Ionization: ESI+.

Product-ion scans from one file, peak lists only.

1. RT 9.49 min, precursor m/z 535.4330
59.4929:5 535.4328:100

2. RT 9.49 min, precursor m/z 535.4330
535.4327:100

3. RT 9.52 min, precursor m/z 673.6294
673.4830:31 673.6298:100

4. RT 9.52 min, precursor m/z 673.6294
81.0447:23 144.9821:31 146.9803:14 202.0777:100 203.0809:14 535.4330:9 650.6445:86 651.6477:40 652.6508:10 673.6294:34

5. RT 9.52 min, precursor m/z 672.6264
672.6263:100

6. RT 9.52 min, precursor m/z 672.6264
672.3235:1 672.6263:100 672.8604:1 672.9300:1

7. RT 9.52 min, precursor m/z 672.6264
74.7369:5 672.6266:100

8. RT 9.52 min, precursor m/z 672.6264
74.7369:5 672.6268:100

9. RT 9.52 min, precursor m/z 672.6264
74.7289:6 74.7370:7 640.5268:15 672.6266:100

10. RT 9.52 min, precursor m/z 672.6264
672.6266:100

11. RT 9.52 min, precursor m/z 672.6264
672.6275:100

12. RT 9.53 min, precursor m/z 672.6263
74.7369:5 672.6264:100

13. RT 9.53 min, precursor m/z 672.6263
74.7369:5 672.6265:100

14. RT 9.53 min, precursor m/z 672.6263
74.7289:42 640.5273:100

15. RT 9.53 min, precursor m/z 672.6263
672.6272:100

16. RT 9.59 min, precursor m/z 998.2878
998.2878:100

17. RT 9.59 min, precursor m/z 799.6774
799.6774:100

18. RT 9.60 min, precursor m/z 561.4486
62.3836:5 561.4484:100

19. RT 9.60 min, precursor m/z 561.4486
62.3836:5 561.4486:100

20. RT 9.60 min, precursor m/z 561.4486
62.3836:5 561.4485:100

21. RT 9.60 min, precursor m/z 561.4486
62.3836:5 561.4487:100

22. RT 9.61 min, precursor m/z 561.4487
62.3836:5 561.4488:100

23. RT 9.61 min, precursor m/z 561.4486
62.3836:5 561.4487:100

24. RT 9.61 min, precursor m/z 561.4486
561.4487:100

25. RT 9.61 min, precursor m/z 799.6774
799.6788:100

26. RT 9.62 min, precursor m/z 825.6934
91.7446:5 543.4374:2 825.6937:100

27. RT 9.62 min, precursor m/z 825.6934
91.7447:5 825.6942:100

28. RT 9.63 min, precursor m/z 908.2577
906.2585:100 908.2578:78

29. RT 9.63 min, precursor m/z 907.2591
355.0697:100

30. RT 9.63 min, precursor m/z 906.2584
114.0733:42 149.0450:49 225.0430:55 299.0617:46 355.0698:91 429.0885:100

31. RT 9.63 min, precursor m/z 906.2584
114.0734:60 225.0431:61 355.0699:95 429.0885:100

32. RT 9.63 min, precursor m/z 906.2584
355.0699:87 429.0884:100

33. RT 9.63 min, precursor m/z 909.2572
908.7756:100

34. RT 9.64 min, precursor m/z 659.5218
659.5214:100

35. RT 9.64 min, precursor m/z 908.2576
907.7721:100

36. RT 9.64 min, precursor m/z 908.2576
907.7723:100

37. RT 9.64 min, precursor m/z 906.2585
906.2586:100

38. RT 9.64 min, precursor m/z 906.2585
299.0619:17 355.0700:40 359.0283:15 429.0889:46 906.2592:100

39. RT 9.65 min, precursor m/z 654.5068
654.5067:100

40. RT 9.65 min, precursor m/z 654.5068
72.7235:5 654.5061:100

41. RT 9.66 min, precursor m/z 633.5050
268.2999:25 616.6387:13 633.5081:100

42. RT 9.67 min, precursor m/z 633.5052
268.2999:46 616.6383:22 633.5032:100

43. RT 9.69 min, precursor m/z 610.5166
610.5166:100

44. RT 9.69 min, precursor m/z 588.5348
570.5245:100 588.5410:61

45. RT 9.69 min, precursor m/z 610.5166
67.8357:5 610.5164:100

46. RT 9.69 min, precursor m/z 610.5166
67.8357:5 610.5167:100

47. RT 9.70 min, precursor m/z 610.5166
67.8357:5 610.5168:100

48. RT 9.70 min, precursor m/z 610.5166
67.8357:5 610.5170:100

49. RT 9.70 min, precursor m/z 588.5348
570.5242:100 588.5386:64

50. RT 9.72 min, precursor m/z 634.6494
268.3000:44 616.6382:21 634.6541:100

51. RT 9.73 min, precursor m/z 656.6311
656.6312:100

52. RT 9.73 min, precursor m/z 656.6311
72.9596:5 656.6317:100

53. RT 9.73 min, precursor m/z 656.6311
72.9596:5 656.6324:100

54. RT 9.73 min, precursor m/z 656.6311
72.9597:5 656.6320:100

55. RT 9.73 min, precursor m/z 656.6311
656.5168:20 656.6329:100

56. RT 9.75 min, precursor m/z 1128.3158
149.0449:15 221.0844:22 225.0430:18 239.0950:20 281.0511:12 299.0618:30 355.0698:49 359.0284:16 429.0885:42 1128.3165:100

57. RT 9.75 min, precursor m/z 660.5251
73.3923:5 660.5255:100

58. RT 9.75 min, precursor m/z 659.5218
73.2808:5 659.5216:100

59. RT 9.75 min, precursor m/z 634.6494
634.6494:100

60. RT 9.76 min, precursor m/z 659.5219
73.2808:5 659.5219:100

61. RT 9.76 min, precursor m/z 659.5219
73.2808:5 659.5219:100

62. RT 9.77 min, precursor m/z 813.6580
813.6572:100

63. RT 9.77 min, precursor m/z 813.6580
813.6578:100

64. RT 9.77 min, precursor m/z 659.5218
73.2808:5 659.5218:100

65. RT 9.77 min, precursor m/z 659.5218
659.5220:100

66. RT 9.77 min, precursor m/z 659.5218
658.6416:14 659.5216:100 659.6472:10

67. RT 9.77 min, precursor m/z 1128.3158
149.0450:96 167.0556:35 221.0846:54 225.0430:86 239.0952:40 281.0511:35 285.0095:37 299.0618:70 355.0700:100 429.0889:71

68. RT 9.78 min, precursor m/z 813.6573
813.6577:100

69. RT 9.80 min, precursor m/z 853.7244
81.0447:9 144.9822:41 146.9803:18 202.0777:100 203.0809:14 758.2213:73 759.2222:53 760.2202:43 761.2197:21 762.2181:10

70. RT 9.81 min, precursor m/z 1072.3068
1072.3069:100

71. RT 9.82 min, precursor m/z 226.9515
81.0447:18 88.0756:4 103.9554:4 144.9822:100 145.9855:5 146.9803:46 162.9978:4 171.1492:4 202.0777:83 203.0810:11

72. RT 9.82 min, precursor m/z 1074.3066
1072.3070:100 1074.3066:100

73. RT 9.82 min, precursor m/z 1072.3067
281.0509:18 285.0097:37 299.0619:42 355.0698:100 359.0284:32 371.1011:79 429.0886:50 445.1201:45 503.1070:18 1072.3129:50

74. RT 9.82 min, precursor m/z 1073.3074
285.0097:41 299.0618:45 355.0700:100 356.0707:46 359.0284:33 371.1014:77 372.1021:42 429.0888:44 445.1200:40 1073.3099:80

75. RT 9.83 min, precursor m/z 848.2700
848.2707:100

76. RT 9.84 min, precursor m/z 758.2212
91.0573:52 149.0450:62 167.0555:38 225.0429:43 281.0512:39 299.0619:100 355.0698:31 359.0289:29 429.0887:40 503.1077:38

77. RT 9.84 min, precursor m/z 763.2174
763.1773:100

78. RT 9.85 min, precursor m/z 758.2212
149.0450:13 239.0951:10 281.0513:15 299.0620:43 355.0700:13 359.0284:15 415.0370:10 429.0883:21 503.1078:28 758.2214:100

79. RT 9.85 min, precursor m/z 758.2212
149.0450:14 239.0951:12 281.0509:14 299.0617:43 355.0701:13 359.0284:16 415.0360:10 429.0886:19 503.1071:25 758.2208:100

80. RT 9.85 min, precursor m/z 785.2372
785.2510:16 785.6263:100

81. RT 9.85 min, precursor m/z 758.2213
149.0448:10 239.0952:9 281.0511:10 299.0619:40 355.0699:11 359.0286:15 415.0373:8 429.0888:19 503.1073:25 758.2217:100

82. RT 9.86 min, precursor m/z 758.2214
149.0448:11 239.0948:10 281.0515:11 299.0619:43 355.0699:13 359.0284:15 415.0365:9 429.0887:20 503.1071:25 758.2212:100

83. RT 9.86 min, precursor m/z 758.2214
149.0449:12 239.0950:10 281.0511:13 299.0617:46 355.0703:13 359.0283:16 415.0363:10 429.0886:21 503.1073:26 758.2210:100

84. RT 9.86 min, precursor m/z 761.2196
299.0616:17 300.0622:13 301.0594:13 506.1058:11 761.2200:100

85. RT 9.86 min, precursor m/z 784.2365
758.2214:100 759.2222:72 760.2203:60 761.2196:29 762.2180:13 763.2176:5 784.2365:11

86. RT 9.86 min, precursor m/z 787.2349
786.6282:25 787.2430:100 787.6312:23

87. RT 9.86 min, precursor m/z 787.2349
786.6287:100 787.2440:67 787.6368:59

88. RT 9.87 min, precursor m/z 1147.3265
1146.3262:100 1147.3269:95

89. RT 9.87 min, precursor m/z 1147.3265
285.0097:39 299.0617:39 355.0698:100 356.0706:43 359.0284:31 371.1012:73 372.1018:33 429.0884:55 445.1197:37 1147.3270:80

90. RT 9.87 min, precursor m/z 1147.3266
285.0098:41 299.0619:42 355.0700:100 356.0707:43 371.1014:81 372.1023:35 429.0886:57 430.0893:33 445.1203:42 1147.3274:91

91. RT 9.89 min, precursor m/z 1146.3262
281.0510:19 285.0097:36 299.0618:40 355.0699:100 359.0285:32 371.1012:75 429.0887:60 445.1199:42 1111.2897:21 1146.3285:56

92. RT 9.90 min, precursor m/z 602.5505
602.5505:100

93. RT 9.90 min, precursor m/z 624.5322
69.3930:5 624.5323:100

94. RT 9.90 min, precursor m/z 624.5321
69.3930:5 624.5323:100

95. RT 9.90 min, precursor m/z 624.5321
69.3930:5 624.5322:100

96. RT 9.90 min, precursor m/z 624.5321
69.3930:5 624.5324:100

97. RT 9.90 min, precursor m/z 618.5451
618.5451:100

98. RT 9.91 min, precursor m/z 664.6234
646.6123:97 664.6223:100

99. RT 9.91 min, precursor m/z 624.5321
69.3930:5 624.5323:100

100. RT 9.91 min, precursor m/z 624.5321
624.5324:100
